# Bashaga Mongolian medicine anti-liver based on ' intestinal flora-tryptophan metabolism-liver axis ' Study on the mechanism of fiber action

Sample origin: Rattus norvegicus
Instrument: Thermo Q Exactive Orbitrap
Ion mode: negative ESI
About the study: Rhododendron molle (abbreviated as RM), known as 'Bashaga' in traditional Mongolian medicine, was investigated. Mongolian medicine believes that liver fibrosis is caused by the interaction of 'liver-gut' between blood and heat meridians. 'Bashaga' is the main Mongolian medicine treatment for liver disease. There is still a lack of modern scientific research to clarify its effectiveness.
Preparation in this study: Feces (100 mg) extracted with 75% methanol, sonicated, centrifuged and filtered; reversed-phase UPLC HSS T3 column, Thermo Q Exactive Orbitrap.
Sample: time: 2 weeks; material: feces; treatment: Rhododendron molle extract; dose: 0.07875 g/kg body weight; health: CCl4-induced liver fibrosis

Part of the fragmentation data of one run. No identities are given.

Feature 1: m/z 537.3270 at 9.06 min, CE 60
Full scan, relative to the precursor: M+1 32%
(513.4822,13)  (164.9153,11)  (100.9554,10)  (96.9585,52)  (95.9508,100)  (80.9637,25)  (79.9558,79)  (78.9577,11)  (61.9868,11)  (59.0124,11)

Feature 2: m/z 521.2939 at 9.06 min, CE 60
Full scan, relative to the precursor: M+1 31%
(238.9769,8)  (149.8592,8)  (95.9504,11)  (79.9559,100)  (78.9573,11)

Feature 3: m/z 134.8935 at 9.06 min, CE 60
(134.8934,38)  (100.9243,10)  (99.9243,100)

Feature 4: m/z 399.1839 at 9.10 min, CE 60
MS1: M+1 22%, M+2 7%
(364.0622,3)  (117.9276,5)  (116.9273,98)  (115.9191,24)  (100.9318,5)  (100.9243,6)  (99.9244,100)

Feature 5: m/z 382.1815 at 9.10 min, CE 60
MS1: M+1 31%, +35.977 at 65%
(316.2653,8)  (294.6943,9)  (261.9603,7)  (99.9245,100)  (96.9588,12)

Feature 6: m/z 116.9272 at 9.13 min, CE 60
(116.9272,13)  (100.9245,12)  (99.9244,100)

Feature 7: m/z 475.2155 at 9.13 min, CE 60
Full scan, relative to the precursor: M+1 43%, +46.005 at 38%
(392.8137,3)  (295.0162,4)  (233.0558,3)  (117.9277,3)  (116.9271,100)  (115.9193,20)  (99.9243,90)  (78.9576,15)

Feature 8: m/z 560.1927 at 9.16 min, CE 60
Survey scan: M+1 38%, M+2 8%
(156.9773,7)  (130.9883,8)  (116.9271,100)  (115.9195,12)  (99.9243,70)  (61.9866,9)  (59.0615,6)

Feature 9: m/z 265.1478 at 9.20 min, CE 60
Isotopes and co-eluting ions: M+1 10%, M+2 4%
(96.9587,100)  (95.9508,5)  (79.9559,22)

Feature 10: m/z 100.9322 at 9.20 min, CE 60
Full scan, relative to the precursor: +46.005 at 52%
(100.9594,2)  (100.9321,6)  (100.9245,8)  (99.9244,100)

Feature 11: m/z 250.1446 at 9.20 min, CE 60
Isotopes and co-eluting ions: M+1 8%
(250.1420,94)  (210.1998,100)  (204.7583,84)  (115.0528,93)

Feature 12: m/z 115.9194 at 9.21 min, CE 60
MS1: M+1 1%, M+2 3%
(115.9194,12)  (100.9245,5)  (99.9244,100)

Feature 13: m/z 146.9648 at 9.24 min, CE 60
(87.9239,4)  (61.9869,100)

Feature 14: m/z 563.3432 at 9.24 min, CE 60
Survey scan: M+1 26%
(443.9344,100)  (217.3212,93)  (129.5942,85)  (112.8848,79)  (91.6723,74)  (67.1599,75)  (64.9783,68)  (63.4643,78)  (62.3378,68)  (54.7346,76)  (54.2627,69)

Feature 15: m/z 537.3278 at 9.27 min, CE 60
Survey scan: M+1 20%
(273.8468,73)  (204.9388,78)  (162.9526,67)  (153.0675,68)  (131.0709,85)  (118.9626,63)  (99.9241,86)  (96.9586,100)  (79.9558,93)

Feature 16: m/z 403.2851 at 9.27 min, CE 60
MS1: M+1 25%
(329.8613,31)  (139.7671,27)  (92.3443,100)  (87.9347,28)  (84.4063,26)  (82.3827,25)  (79.1156,29)  (64.6801,24)  (57.8689,20)

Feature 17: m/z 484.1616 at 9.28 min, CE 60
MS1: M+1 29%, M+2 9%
(449.8190,4)  (199.8763,3)  (116.9272,100)  (115.9194,25)  (100.9320,5)  (99.9244,81)  (61.9868,17)

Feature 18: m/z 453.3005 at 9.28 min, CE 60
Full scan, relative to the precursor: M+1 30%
(280.9826,59)  (273.2090,58)  (226.8427,52)  (196.9647,62)  (165.0965,46)  (61.9868,100)

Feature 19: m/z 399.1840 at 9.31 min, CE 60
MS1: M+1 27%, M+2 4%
(117.9272,7)  (116.9272,100)  (115.9195,20)  (100.9322,11)  (100.9247,4)  (99.9244,100)

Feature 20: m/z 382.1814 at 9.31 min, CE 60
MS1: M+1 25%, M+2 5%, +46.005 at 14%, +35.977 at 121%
(116.9270,8)  (100.9244,3)  (99.9244,100)  (96.9585,3)

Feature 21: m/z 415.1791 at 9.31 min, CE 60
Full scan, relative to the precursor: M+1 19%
(398.1156,5)  (334.2893,5)  (136.1686,5)  (115.9194,81)  (100.9320,24)  (99.9244,100)

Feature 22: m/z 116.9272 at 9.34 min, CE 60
(116.9271,12)  (100.9246,12)  (99.9244,100)

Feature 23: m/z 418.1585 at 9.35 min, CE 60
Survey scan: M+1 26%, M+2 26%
(135.9003,3)  (118.8983,49)  (100.9250,3)  (99.9243,100)  (61.9868,12)

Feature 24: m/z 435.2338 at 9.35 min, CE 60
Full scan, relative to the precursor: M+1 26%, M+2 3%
(153.2218,22)  (130.4216,23)  (99.9248,28)  (92.3441,100)  (92.3388,26)  (84.7519,23)  (76.4367,22)  (58.7639,22)  (58.6793,20)  (54.8793,19)  (54.4424,18)

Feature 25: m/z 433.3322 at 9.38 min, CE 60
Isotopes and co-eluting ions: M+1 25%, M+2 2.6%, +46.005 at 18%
(370.4014,73)  (329.7332,82)  (193.2143,74)  (116.9274,76)  (78.9576,100)  (75.9697,67)  (68.9344,64)

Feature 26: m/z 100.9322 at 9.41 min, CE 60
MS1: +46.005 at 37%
(100.9596,2)  (100.9321,6)  (100.9245,9)  (99.9244,100)

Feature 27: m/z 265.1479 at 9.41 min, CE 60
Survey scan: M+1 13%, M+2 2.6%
(96.9586,100)  (95.9507,4)  (79.9559,19)

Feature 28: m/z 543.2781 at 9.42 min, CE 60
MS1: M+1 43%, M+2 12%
(462.0757,5)  (327.7058,4)  (276.3104,4)  (256.9441,3)  (116.9273,7)  (115.9194,100)  (100.9322,23)  (99.9246,40)  (69.0849,4)

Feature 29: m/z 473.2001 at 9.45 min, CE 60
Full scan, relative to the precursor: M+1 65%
(285.8576,22)  (189.2071,23)  (116.9267,51)  (113.0958,25)  (113.0867,24)  (99.9243,100)  (90.8906,20)  (61.9868,97)

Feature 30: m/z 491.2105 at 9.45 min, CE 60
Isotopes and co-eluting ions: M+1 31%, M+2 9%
(378.9438,3)  (137.0236,3)  (117.9271,3)  (116.9272,78)  (115.9193,16)  (100.9318,4)  (100.9246,5)  (99.9244,100)  (79.9558,13)  (78.0891,3)
